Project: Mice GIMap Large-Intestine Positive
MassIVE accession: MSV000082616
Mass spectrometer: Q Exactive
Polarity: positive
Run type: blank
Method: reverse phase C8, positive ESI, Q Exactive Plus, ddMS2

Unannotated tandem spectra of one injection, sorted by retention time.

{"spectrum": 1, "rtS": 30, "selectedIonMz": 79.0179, "x": [53.039, 56.965, 58.505, 67.510, 76.515], "h": [4, 100, 17, 19, 5]}

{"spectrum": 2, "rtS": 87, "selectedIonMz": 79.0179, "x": [56.965, 58.505, 67.510, 76.515, 79.018], "h": [100, 17, 20, 5, 4]}

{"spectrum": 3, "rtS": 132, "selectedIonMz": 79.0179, "x": [56.965, 58.505, 67.510, 76.515, 79.017], "h": [100, 16, 20, 6, 4]}

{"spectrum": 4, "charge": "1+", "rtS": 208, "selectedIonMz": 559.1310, "x": [56.020, 170.981, 224.283, 559.132], "h": [6, 7, 7, 100]}

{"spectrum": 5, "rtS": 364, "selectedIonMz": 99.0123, "x": [56.050, 57.045, 71.049, 71.061, 81.070, 82.029, 87.004, 95.868], "h": [52, 65, 70, 82, 38, 100, 64, 39]}
